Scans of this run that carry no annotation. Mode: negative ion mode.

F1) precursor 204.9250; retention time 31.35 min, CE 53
m/z	RelativeIntensity
61.988	1.00
73.057	0.08
81.988	0.07
91.992	0.13
102.084	0.08
138.884	0.09
159.116	0.09

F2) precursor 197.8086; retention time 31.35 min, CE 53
m/z	RelativeIntensity
61.989	1.00
91.990	0.92
145.856	0.45
147.946	0.45
162.842	0.77

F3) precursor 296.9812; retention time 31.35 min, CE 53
m/z	RelativeIntensity
60.979	0.16
68.996	1.00
79.958	0.21
91.989	0.42
91.994	0.23
112.988	0.19
119.052	0.30
183.014	0.31

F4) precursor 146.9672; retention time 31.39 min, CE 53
m/z	RelativeIntensity
61.988	1.00

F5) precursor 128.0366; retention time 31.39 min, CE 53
m/z	RelativeIntensity
54.845	0.08
56.378	0.09
66.029	0.09
66.377	0.08
77.113	0.09
128.037	1.00

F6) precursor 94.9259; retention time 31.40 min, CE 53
m/z	RelativeIntensity
77.988	0.33
91.989	0.76
91.995	0.45
94.926	1.00

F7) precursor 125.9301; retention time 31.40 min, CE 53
m/z	RelativeIntensity
91.992	0.88
100.599	0.56
107.634	0.82
111.062	0.63
125.930	1.00

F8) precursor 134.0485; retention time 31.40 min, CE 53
m/z	RelativeIntensity
58.062	0.32
88.059	0.34
90.011	0.37
93.077	0.39
115.907	0.32
134.049	1.00

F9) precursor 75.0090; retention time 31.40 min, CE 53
m/z	RelativeIntensity
50.405	0.32
50.887	0.29
50.997	0.32
56.013	0.29
75.009	1.00

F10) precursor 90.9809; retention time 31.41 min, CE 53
m/z	RelativeIntensity
63.823	1.00
65.533	0.82
67.644	0.88
78.288	0.85
80.323	0.99
86.813	0.88

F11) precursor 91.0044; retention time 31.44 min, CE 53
m/z	RelativeIntensity
52.944	0.90
53.238	0.90
60.175	1.00
71.912	0.91

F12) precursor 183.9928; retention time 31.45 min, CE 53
m/z	RelativeIntensity
60.077	0.03
65.965	0.04
68.996	1.00
69.999	0.48
112.987	0.12
113.991	0.15
132.136	0.03
148.088	0.04
152.095	0.04

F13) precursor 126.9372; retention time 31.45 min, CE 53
m/z	RelativeIntensity
59.014	0.11
82.947	1.00
91.992	0.13

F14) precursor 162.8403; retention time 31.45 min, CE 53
m/z	RelativeIntensity
60.461	0.03
61.606	0.03
61.988	1.00
64.988	0.03
67.292	0.03
67.544	0.03
111.514	0.03
162.840	0.12

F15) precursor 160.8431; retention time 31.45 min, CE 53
m/z	RelativeIntensity
51.607	0.21
55.538	0.23
88.845	0.28
100.252	0.31
123.387	0.29
160.844	1.00

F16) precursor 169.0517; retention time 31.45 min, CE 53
m/z	RelativeIntensity
51.060	0.44
83.014	0.95
85.030	1.00
91.992	0.66

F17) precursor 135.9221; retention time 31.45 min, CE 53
m/z	RelativeIntensity
54.029	0.05
61.988	1.00
67.008	0.06
70.074	0.06
79.029	0.06

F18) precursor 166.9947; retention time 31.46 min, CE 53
m/z	RelativeIntensity
68.996	1.00
91.962	0.20
92.962	0.19
121.136	0.21
136.959	0.22
149.901	0.21

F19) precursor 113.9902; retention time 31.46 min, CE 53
m/z	RelativeIntensity
68.996	0.55
69.924	0.33
69.999	0.40
91.990	1.00
91.995	0.42
94.100	0.41
94.896	0.35

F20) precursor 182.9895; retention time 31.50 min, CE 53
m/z	RelativeIntensity
68.996	1.00
112.987	0.27

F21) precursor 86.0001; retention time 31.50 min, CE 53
m/z	RelativeIntensity
50.344	0.04
65.068	0.06
76.037	0.05
79.705	0.05
86.000	1.00

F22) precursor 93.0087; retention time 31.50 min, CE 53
m/z	RelativeIntensity
54.070	0.14
64.007	0.23
65.015	0.57
65.999	0.20
93.010	1.00

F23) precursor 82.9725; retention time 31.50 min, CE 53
m/z	RelativeIntensity
60.950	1.00
76.423	0.94

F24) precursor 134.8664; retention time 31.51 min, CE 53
m/z	RelativeIntensity
52.022	0.08
63.086	0.07
65.014	0.21
80.914	0.08
91.991	0.22
92.026	0.46
99.927	0.10
134.867	1.00

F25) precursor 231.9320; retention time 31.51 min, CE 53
m/z	RelativeIntensity
57.171	0.06
61.988	1.00
62.564	0.06
75.517	0.06
80.417	0.06
99.927	0.16
119.167	0.07

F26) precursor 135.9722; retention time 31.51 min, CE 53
m/z	RelativeIntensity
61.988	1.00
63.899	0.05
91.991	0.10
135.972	0.18

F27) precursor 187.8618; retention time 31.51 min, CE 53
m/z	RelativeIntensity
60.887	0.14
61.988	1.00
91.989	0.41
141.869	0.42
150.999	0.17
159.880	0.30

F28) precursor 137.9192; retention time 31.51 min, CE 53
m/z	RelativeIntensity
61.989	1.00
75.096	0.16
91.991	0.29
95.922	0.21
101.098	0.23
133.884	0.24

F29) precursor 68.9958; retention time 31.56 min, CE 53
m/z	RelativeIntensity
63.091	0.75
66.896	1.00

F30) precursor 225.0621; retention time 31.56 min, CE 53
m/z	RelativeIntensity
61.345	0.95
90.534	1.00
115.133	0.97

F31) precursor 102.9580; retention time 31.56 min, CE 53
m/z	RelativeIntensity
50.392	0.52
57.098	0.44
61.367	0.53
61.988	1.00
68.715	0.49
71.452	0.54
72.761	0.50

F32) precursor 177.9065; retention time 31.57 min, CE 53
m/z	RelativeIntensity
60.073	0.15
61.988	1.00
91.992	0.28
106.874	0.24

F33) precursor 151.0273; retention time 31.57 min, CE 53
m/z	RelativeIntensity
53.015	0.48
80.919	0.60
91.993	0.82
108.021	0.66
151.028	1.00

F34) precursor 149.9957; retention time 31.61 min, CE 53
m/z	RelativeIntensity
50.408	0.17
62.411	0.19
84.786	0.21
91.876	0.19
98.519	0.22
106.006	0.48
120.521	0.20
149.996	1.00

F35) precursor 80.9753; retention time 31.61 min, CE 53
m/z	RelativeIntensity
52.233	0.98
59.367	1.00

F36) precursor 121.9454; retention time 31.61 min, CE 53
m/z	RelativeIntensity
54.895	0.02
61.062	0.03
61.988	1.00
87.973	0.03

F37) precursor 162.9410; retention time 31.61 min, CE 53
m/z	RelativeIntensity
51.024	0.03
61.988	1.00
89.955	0.03
91.991	0.04
160.918	0.04

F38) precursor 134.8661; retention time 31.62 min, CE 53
m/z	RelativeIntensity
65.015	0.28
65.079	0.08
91.990	0.13
92.026	0.69
99.927	0.17
134.867	1.00

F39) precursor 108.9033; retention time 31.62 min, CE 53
m/z	RelativeIntensity
62.251	0.76
73.740	0.92
102.287	0.83
102.294	1.00

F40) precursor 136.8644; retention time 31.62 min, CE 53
m/z	RelativeIntensity
58.930	0.19
65.999	0.30
89.021	0.26
91.989	0.35
136.864	1.00

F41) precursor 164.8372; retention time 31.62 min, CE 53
m/z	RelativeIntensity
56.114	0.30
58.346	0.28
61.989	1.00
64.188	0.30
70.189	0.29
82.764	0.29
110.076	0.30
123.616	0.42

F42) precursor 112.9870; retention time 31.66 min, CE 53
m/z	RelativeIntensity
68.996	1.00
112.987	0.04

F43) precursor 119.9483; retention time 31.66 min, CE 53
m/z	RelativeIntensity
61.988	1.00

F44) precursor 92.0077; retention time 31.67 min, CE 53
m/z	RelativeIntensity
51.050	0.84
71.486	1.00
72.445	0.89

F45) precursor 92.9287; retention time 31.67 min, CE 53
m/z	RelativeIntensity
64.007	0.36
65.015	1.00
65.999	0.34
92.929	0.74

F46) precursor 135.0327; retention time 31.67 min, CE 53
m/z	RelativeIntensity
65.015	0.50
66.010	0.21
92.026	1.00
99.927	0.25
118.871	0.14
127.924	0.14
130.036	0.14
135.032	0.83

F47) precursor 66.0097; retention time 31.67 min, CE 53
m/z	RelativeIntensity
55.234	0.01
55.444	0.01
61.141	0.01
66.010	1.00

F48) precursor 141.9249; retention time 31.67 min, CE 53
m/z	RelativeIntensity
54.669	0.18
60.453	0.17
61.988	0.18
64.610	0.19
82.711	0.19
83.301	0.18
90.717	0.16
99.927	1.00
101.651	0.21
107.164	0.22
109.935	0.34
119.337	0.21
130.540	0.22

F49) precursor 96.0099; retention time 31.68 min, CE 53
m/z	RelativeIntensity
50.003	0.66
65.999	0.20
68.014	1.00
96.010	0.27

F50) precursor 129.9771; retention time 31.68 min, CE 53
m/z	RelativeIntensity
58.887	0.11
61.988	1.00
71.085	0.11
91.994	0.16

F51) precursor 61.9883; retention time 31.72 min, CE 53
m/z	RelativeIntensity
61.988	1.00

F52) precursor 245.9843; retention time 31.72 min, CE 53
m/z	RelativeIntensity
61.988	1.00
157.936	0.02

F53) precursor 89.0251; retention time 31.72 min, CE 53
m/z	RelativeIntensity
52.302	0.07
55.981	0.09
58.777	0.09
68.337	0.09
89.025	1.00

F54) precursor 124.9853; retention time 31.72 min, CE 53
m/z	RelativeIntensity
50.762	0.03
51.776	0.03
60.824	0.03
61.988	1.00
63.678	0.04
70.150	0.03
90.314	0.03
96.961	0.05
109.584	0.03
109.690	0.04
118.302	0.04

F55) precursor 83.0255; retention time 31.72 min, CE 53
m/z	RelativeIntensity
50.859	0.09
56.358	0.08
64.737	0.09
70.738	0.10
76.084	0.10
83.026	1.00

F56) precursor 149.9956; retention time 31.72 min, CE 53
m/z	RelativeIntensity
52.135	0.58
71.203	0.67
91.989	1.00
110.581	0.63

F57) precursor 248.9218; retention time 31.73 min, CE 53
m/z	RelativeIntensity
54.921	0.23
61.988	0.32
91.989	0.69
91.995	0.32
99.927	1.00

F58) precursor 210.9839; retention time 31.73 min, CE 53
m/z	RelativeIntensity
64.461	0.40
79.302	0.47
87.663	0.32
91.990	1.00
102.333	0.38
173.015	0.38

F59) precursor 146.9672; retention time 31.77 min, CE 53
m/z	RelativeIntensity
61.988	1.00

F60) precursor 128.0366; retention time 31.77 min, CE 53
m/z	RelativeIntensity
54.396	0.07
55.913	0.07
60.855	0.08
63.545	0.07
128.037	1.00

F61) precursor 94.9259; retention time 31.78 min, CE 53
m/z	RelativeIntensity
52.640	0.34
56.149	0.34
56.851	0.30
61.759	0.31
64.866	0.32
94.926	1.00

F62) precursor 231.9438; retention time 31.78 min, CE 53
m/z	RelativeIntensity
61.957	0.06
61.988	1.00
91.993	0.07
99.927	0.16
128.086	0.06
138.968	0.06
142.138	0.05

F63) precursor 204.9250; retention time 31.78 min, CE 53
m/z	RelativeIntensity
55.905	0.07
61.988	1.00
78.984	0.08
91.991	0.12

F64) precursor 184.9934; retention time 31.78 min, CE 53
m/z	RelativeIntensity
50.925	0.18
68.996	1.00
91.988	0.23
91.993	0.33
100.000	0.23
114.991	0.22

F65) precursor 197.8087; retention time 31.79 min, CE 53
m/z	RelativeIntensity
54.449	0.55
61.988	1.00
68.810	0.60
75.686	0.66
77.659	0.49
78.428	0.55
91.988	0.65
118.674	0.74
131.069	0.61

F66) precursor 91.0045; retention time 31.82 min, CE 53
m/z	RelativeIntensity
50.294	0.73
53.641	0.79
56.100	0.70
60.842	0.74
68.870	0.92
86.696	0.94
88.082	1.00

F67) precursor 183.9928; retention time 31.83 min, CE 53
m/z	RelativeIntensity
62.065	0.03
68.996	1.00
69.999	0.47
72.908	0.03
100.022	0.03
112.987	0.11
113.991	0.22
175.140	0.03

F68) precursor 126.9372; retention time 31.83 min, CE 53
m/z	RelativeIntensity
51.958	0.09
58.024	0.10
82.947	1.00

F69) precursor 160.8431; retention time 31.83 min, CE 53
m/z	RelativeIntensity
60.380	0.35
62.024	0.36
65.489	0.32
81.251	0.35
91.993	0.57
129.389	0.35
160.844	1.00

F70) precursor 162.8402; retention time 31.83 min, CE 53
m/z	RelativeIntensity
61.988	1.00
91.991	0.04
140.944	0.03
142.056	0.03
162.841	0.10

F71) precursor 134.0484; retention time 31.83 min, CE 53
m/z	RelativeIntensity
52.590	0.29
60.281	0.28
61.741	0.27
63.132	0.24
71.700	0.31
74.845	0.39
134.049	1.00

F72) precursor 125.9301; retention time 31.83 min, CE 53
m/z	RelativeIntensity
65.999	0.49
79.972	0.44
91.990	1.00
125.930	0.84

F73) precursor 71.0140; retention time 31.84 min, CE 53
m/z	RelativeIntensity
57.045	0.15
63.970	0.16
67.091	0.16
71.014	1.00

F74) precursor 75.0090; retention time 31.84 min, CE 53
m/z	RelativeIntensity
60.371	0.23
75.009	1.00

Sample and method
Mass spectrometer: Thermo Q Exactive Orbitrap
Sample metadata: run type: pooled QC; treatment group: Quality Control; chromatography: HILIC; Merck SeQuant ZIC-HILIC (150 x 2.1 mm, 5 µm); sample source: Quality Control
Title: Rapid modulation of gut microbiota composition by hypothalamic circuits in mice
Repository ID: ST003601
